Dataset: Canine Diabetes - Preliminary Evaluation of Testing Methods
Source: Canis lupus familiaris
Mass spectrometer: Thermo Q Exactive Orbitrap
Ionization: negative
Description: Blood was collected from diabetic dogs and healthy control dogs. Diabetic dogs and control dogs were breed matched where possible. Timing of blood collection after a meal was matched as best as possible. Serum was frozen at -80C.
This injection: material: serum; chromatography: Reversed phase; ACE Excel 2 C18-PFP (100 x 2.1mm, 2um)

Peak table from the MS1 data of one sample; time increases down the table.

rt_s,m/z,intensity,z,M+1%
788,422.1033,4.7e4,-,-
788,85.9460,4.4e4,-,-
789,279.1964,4.3e5,1,18
789,700.3049,7.6e4,1,29
789,622.2885,7.6e4,1,24
789,704.2476,4.8e4,1,62
789,157.0117,4.2e4,-,-
790,92.0249,1.5e5,-,-
790,475.3067,9.4e4,-,-
791,224.0927,2.9e5,1,12
791,129.9758,1.7e5,-,-
791,164.8972,4.7e4,-,-
791,266.1031,9.3e4,-,-
791,297.2069,7.7e4,-,-
791,363.2152,7.4e4,-,-
791,158.9784,4.2e4,-,-
792,116.8963,4.7e4,-,-
793,682.3332,6.9e4,1,42
793,686.2764,5.1e4,-,-
793,604.3175,4.7e4,-,-
794,277.1806,2.5e5,-,-
794,242.9432,8.4e4,-,-
794,502.2942,7.1e4,-,-
794,309.2069,4.3e4,-,-
795,102.9566,3.1e5,-,-
795,119.9469,7.8e4,-,-
796,146.9659,9.7e4,-,-
796,90.9331,8.7e4,-,-
796,239.0677,3.9e4,-,-
797,552.3303,2.2e5,1,34
797,99.9254,2.0e5,-,-
797,92.0250,1.5e5,-,-
797,313.2383,8.4e4,1,22
797,258.9154,4.9e4,-,-
797,299.9189,3.6e4,-,-
797,138.8905,6.9e4,-,-
797,164.9271,6.3e4,-,-
797,197.9630,5.4e4,-,-
797,550.3512,4.8e4,1,45
797,246.8861,4.6e4,-,-
797,137.8919,4.5e4,-,-
797,185.9159,3.9e4,-,-
798,248.9602,1.3e5,-,-
798,260.9160,1.2e5,-,-
798,104.9536,1.2e5,-,-
798,182.9001,6.2e4,-,-
798,507.2728,4.3e4,1,37
799,297.1528,4.4e5,1,19
800,682.3335,1.6e5,1,32
800,686.2750,1.0e5,-,-
800,604.3172,9.4e4,-,-
800,299.2226,4.4e4,-,-
800,658.3328,4.2e4,-,-
801,98.9389,9.9e4,-,-
801,300.0669,7.8e4,-,-
802,241.1807,1.1e5,-,-
802,612.2608,4.2e5,1,37
802,530.3017,3.8e5,1,31
802,502.2939,2.7e5,1,24
802,480.3051,9.7e4,1,24
802,676.3062,6.9e4,1,36
802,526.2930,6.8e4,-,-
802,688.2610,6.8e4,1,38
802,680.2483,5.4e4,1,68
802,598.2891,5.0e4,1,34
803,321.1738,9.5e4,1,21
803,116.8940,5.9e4,-,-
803,92.0833,4.7e4,-,-
803,335.2229,3.9e4,-,-
804,333.2048,9.2e4,-,-
805,383.2436,7.7e4,1,26
805,362.8752,6.5e4,-,-
805,299.2226,6.0e4,-,-
806,269.1310,1.2e5,-,-
806,854.5906,9.1e4,-,-
806,174.8870,8.6e4,-,-
806,256.8462,7.8e4,-,-
806,116.9618,6.5e4,-,-
806,162.9309,6.2e4,-,-
806,212.9106,5.8e4,-,-
806,155.8656,5.7e4,-,-
806,804.5732,4.0e4,-,-
806,252.9031,4.0e4,-,-
806,947.6105,3.8e4,1,60
807,136.8915,3.7e5,-,-
807,160.9353,3.2e5,-,-
807,520.2654,2.6e5,1,24
807,552.2033,2.1e5,1,42
807,189.9314,1.5e5,-,-
807,135.8947,1.5e5,-,-
807,159.9390,8.3e4,-,-
807,832.6008,7.6e4,-,-
807,161.9353,5.8e4,-,-
807,386.2366,5.2e4,-,-
807,478.2938,4.6e5,1,28
807,194.9057,9.8e4,-,-
807,153.8685,7.7e4,-,-
807,132.9002,6.2e4,-,-
808,658.3333,1.1e5,1,31
808,662.2761,7.9e4,1,52
808,580.3169,7.4e4,1,38
808,262.9113,5.1e4,-,-
808,855.5943,4.6e4,-,-
808,92.9283,4.4e4,-,-
808,91.0296,4.1e4,-,-
808,108.0202,4.1e4,-,-
808,199.8508,3.9e4,-,-
808,159.0673,3.8e4,-,-
809,184.9158,3.5e5,-,-
809,216.8534,2.5e5,-,-
809,309.1738,1.1e5,1,21
809,217.8538,5.6e4,-,-
809,220.8489,4.9e4,-,-
810,218.8533,1.2e5,-,-
810,526.2936,1.1e5,-,-
810,853.5790,4.3e4,-,-
810,232.9322,4.1e4,-,-
811,295.2276,3.1e5,-,-
813,297.2435,3.1e5,1,20
813,174.9259,1.3e5,1,17
813,196.0250,1.2e5,-,-
813,610.2673,7.3e4,1,32
813,101.9409,6.9e4,-,-
813,345.1325,6.0e4,-,-
813,689.2679,4.1e4,-,-
813,480.3038,4.8e5,1,35
813,147.9269,1.1e5,-,-
813,123.9020,8.9e4,-,-
813,130.9362,7.8e4,-,-
813,157.0518,6.5e4,-,-
813,132.0566,5.7e4,-,-
813,640.2531,5.5e4,1,37
813,149.0466,4.8e4,-,-
813,85.9460,4.6e4,-,-
813,125.8998,4.5e4,-,-
813,127.9420,4.5e4,-,-
813,205.9371,4.0e4,-,-
814,171.9318,5.9e4,-,-
814,103.9368,5.2e4,-,-
815,688.2606,1.3e5,-,-
815,614.3473,9.6e4,-,-
815,690.2599,4.7e4,-,-
815,686.2625,4.6e4,-,-
815,92.0829,4.1e4,-,-
816,528.3101,4.1e5,1,33
816,295.2277,3.6e5,1,21
816,638.2777,1.4e5,1,25
816,634.3329,1.0e5,-,-
816,556.3161,8.9e4,-,-
816,676.3063,8.8e4,1,28
816,680.2486,8.7e4,1,55
816,557.3223,6.7e4,-,-
816,598.2914,6.4e4,-,-
817,397.2598,8.2e4,-,-
817,269.1757,2.7e5,1,17
817,280.9776,2.2e5,-,-
817,282.9745,1.4e5,-,-
817,225.1858,1.3e5,-,-
817,973.6272,1.2e5,1,50
817,438.2987,3.7e4,-,-
818,546.2811,1.8e5,1,25
818,578.2189,1.7e5,1,35
818,353.2004,7.8e4,1,10
818,246.8862,3.7e4,-,-
820,231.9315,2.9e5,-,-
820,174.8870,9.1e4,-,-
820,212.9106,6.4e4,-,-
820,146.9660,5.3e4,-,-
820,259.0359,4.8e4,-,-
820,242.9434,4.3e4,-,-
820,199.8507,4.0e4,-,-
820,214.8592,3.8e4,-,-
821,102.9566,2.5e5,-,-
821,319.2276,2.4e5,-,-
821,119.9469,5.0e4,-,-
821,155.8657,4.9e4,-,-
821,397.2264,3.7e4,-,-
822,616.3617,4.7e5,1,34
822,365.2304,1.3e5,1,28
822,590.3465,9.3e4,1,38
822,436.2832,9.2e4,-,-
822,116.9610,7.9e4,-,-
822,584.3574,7.5e4,-,-
822,397.1690,5.4e4,-,-
822,818.5943,5.8e4,1,58
824,528.3095,3.9e5,1,33
825,506.3191,2.5e5,1,31
825,131.0363,1.2e5,-,-
825,714.2771,1.0e5,1,42
825,107.0441,9.7e4,-,-
825,122.0360,9.3e4,-,-
825,163.0625,8.0e4,-,-
825,624.3030,7.2e4,1,33
825,157.0518,6.5e4,-,-
825,118.0410,6.4e4,-,-
825,148.0516,6.2e4,-,-
825,636.2814,6.0e4,1,15
825,121.0520,5.6e4,-,-
825,832.5160,4.8e4,1,35
825,205.9372,4.7e4,-,-
